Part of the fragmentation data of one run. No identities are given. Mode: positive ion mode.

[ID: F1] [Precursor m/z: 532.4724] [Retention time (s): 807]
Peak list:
104.9995 0.138
201.8651 0.140
226.8957 0.169
262.2581 0.198
273.7969 0.116
280.2587 0.172
280.8685 0.257
285.8180 0.143
289.8026 0.158
291.8047 0.185
307.8059 0.114
309.8196 0.128
316.8003 0.260
318.7936 0.799
325.8084 0.133
332.8106 0.128
334.8080 0.281
336.8054 0.724
337.8082 0.153
343.8223 0.163
352.8130 0.120
354.8147 0.164
363.7937 0.494
379.7992 0.275
381.8029 0.781
397.7997 0.184
406.7965 0.261
408.7890 0.647
415.8066 0.123
426.8004 0.420
444.8170 0.143
451.7924 0.130
453.7874 0.417
471.8025 0.324
489.8082 0.125
532.4728 1.000

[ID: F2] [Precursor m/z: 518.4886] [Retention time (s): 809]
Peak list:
121.1009 0.053
123.1195 0.051
136.1260 0.054
149.1283 0.092
155.9364 0.056
179.0057 0.056
189.0070 0.054
189.1246 0.049
190.8699 0.052
196.0092 0.053
203.1415 0.052
222.0717 0.071
240.0400 0.059
240.8198 0.058
250.2498 0.095
253.8831 0.055
256.2577 0.075
261.2521 0.049
262.2499 1.000
263.2523 0.266
263.2995 0.048
264.2678 0.109
265.2637 0.068
272.0342 0.062
280.2616 0.184
281.2651 0.099
284.9504 0.052
365.1514 0.048
367.9676 0.060
380.1773 0.049
440.1239 0.059
477.0853 0.058
500.4838 0.077
515.3942 0.080
515.8810 0.048
518.4923 0.072

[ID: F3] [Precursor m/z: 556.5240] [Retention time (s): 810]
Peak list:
93.0712 0.084
134.1089 0.092
155.0837 0.085
199.9075 0.093
225.0407 0.144
239.2338 0.110
252.2639 0.193
253.2699 0.148
256.2633 0.226
257.2686 0.123
264.2653 1.000
265.2605 0.286
270.2755 0.256
271.2762 0.112
282.1488 0.094
282.2763 0.737
283.2826 0.152
285.2860 0.088
300.2867 0.718
301.2888 0.244
310.3021 0.085
318.2978 0.126
319.2986 0.092
329.8211 0.087
361.1766 0.113
363.7877 0.093
389.2000 0.097
447.0220 0.091
453.7979 0.089
520.5112 0.276
521.5093 0.133
537.5287 0.091
538.5150 0.582
538.5608 0.105
539.5225 0.164
556.5268 0.131

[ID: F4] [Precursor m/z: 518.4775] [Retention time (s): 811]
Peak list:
66.9413 0.041
250.2419 0.093
251.2461 0.061
256.2555 0.071
262.2448 1.000
263.2451 0.196
264.2624 0.076
280.2547 0.233
376.0639 0.041
502.7574 0.041
515.3583 0.047

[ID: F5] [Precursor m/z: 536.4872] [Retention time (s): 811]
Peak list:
250.2444 0.132
262.2452 1.000
263.2482 0.202
264.2590 0.145
280.2549 0.213
318.7833 0.088
336.7931 0.090
363.7780 0.080
381.7880 0.060
408.7744 0.074
426.7861 0.052
453.7715 0.043

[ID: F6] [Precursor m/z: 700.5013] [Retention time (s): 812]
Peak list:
91.0488 0.043
97.0615 0.042
97.0984 0.052
105.0662 0.050
107.0809 0.051
109.0961 0.083
123.1119 0.056
133.0974 0.043
135.1089 0.108
137.1252 0.050
139.1030 0.046
149.1285 0.068
151.1440 0.055
155.0026 0.058
163.1414 0.043
184.0683 0.044
261.2458 0.040
263.2281 0.064
266.1020 0.043
266.2752 0.170
279.2558 0.137
280.2601 0.070
306.2679 0.075
311.2441 0.118
313.2622 0.132
337.2616 1.000
338.2644 0.292
339.2708 0.042
364.2494 0.164
365.2489 0.061
438.2778 0.044
559.4886 0.152
560.4868 0.041
561.4923 0.041
697.4364 0.051
698.4594 0.042

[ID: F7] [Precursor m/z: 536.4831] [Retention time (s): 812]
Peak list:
250.2421 0.136
252.2598 0.064
253.2631 0.042
262.2426 1.000
263.2479 0.246
264.2582 0.636
265.2617 0.086
273.7837 0.054
280.2524 0.217
280.8543 0.049
282.2665 0.132
291.7957 0.066
307.7887 0.050
309.8010 0.055
316.7843 0.045
318.7801 0.368
319.7864 0.067
326.8056 0.066
334.7958 0.049
336.7893 0.258
337.7945 0.109
354.7998 0.110
361.7819 0.105
363.7751 0.270
364.7790 0.062
381.7882 0.194
382.7892 0.053
397.7823 0.083
408.7702 0.248
424.7875 0.044
426.7806 0.220
444.7974 0.055
453.7670 0.152
471.7780 0.142
489.7854 0.126
518.4741 0.045

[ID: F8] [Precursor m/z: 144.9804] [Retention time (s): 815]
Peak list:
50.0703 0.068
54.0043 0.086
98.9602 0.078
103.9541 0.851
104.9575 0.153
105.9522 0.176
116.9692 0.061
117.0531 0.066
121.8453 0.090
121.9646 1.000
122.9691 0.080
123.9617 0.675
126.9665 0.085
130.0468 0.118
130.0626 0.081
130.9391 0.116
131.9601 0.645
133.9580 0.214
134.0209 0.080
134.9475 0.060
143.0696 0.109

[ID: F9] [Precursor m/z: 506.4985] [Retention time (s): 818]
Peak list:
97.0832 0.135
107.0881 0.145
123.0361 0.112
158.9642 0.132
161.0648 0.135
184.2049 0.116
198.1480 0.132
238.2542 0.137
238.2744 0.203
239.1786 0.139
243.0851 0.128
250.2550 1.000
251.2594 0.489
252.2681 0.193
264.2694 0.313
268.2665 0.250
269.2682 0.207
271.8105 0.118
283.9673 0.116
287.1753 0.141
340.1309 0.112
349.2241 0.112
353.0342 0.124
354.1967 0.137
379.8040 0.116
380.1426 0.124
404.8069 0.159
420.2612 0.120
423.8262 0.151
434.9596 0.120
440.9039 0.126
464.4159 0.174
487.3224 0.147
504.3778 0.141
504.4209 0.141
504.8451 0.124

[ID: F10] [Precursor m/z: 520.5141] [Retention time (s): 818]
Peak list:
115.0579 0.041
150.9903 0.041
238.2584 0.104
245.9260 0.041
250.2561 1.000
250.3094 0.075
252.2676 0.091
264.2726 0.394
265.2763 0.093
268.2641 0.118
271.1456 0.041
282.2794 0.178
478.3335 0.046

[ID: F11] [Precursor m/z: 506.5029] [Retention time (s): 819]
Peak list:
108.0910 0.094
121.0628 0.092
124.9406 0.085
132.1015 0.084
133.1063 0.082
166.9822 0.085
170.0918 0.081
181.1302 0.085
186.0216 0.089
187.1179 0.089
201.0252 0.123
213.1032 0.102
220.1007 0.156
233.2434 0.101
236.2425 0.152
238.2577 0.179
250.2574 1.000
250.3145 0.085
251.2596 0.357
252.2687 0.092
255.0383 0.098
264.2719 0.455
268.2666 0.342
269.2768 0.085
281.0728 0.088
282.3172 0.088
289.9565 0.111
307.1414 0.085
310.1342 0.106
330.7952 0.089
338.3322 0.099
402.8089 0.126
440.8948 0.082
446.1821 0.091
446.4971 0.085
453.2343 0.084

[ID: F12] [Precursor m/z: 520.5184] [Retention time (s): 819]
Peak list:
102.0944 0.057
121.1038 0.085
151.9676 0.059
168.9452 0.065
170.0371 0.061
177.1713 0.056
180.1844 0.063
185.0409 0.063
196.9454 0.056
203.0510 0.070
224.2487 0.059
226.2595 0.067
237.0811 0.076
238.2583 0.143
250.2570 1.000
252.2749 0.113
257.9225 0.072
258.2737 0.057
261.9476 0.064
264.2734 0.817
265.1100 0.081
265.2783 0.093
268.2679 0.176
270.9514 0.062
282.2836 0.290
337.2070 0.059
355.2140 0.064
415.1213 0.066
421.1982 0.075
422.2391 0.057
439.1352 0.057
440.1272 0.075
488.4765 0.074
497.8169 0.063
517.3773 0.105
518.3818 0.057

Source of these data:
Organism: Homo sapiens
Acquired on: maXis
Method: aqueous extract, maXis
Material: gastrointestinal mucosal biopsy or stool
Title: Human dataset
Tags: Human, Gastrointestinal tract
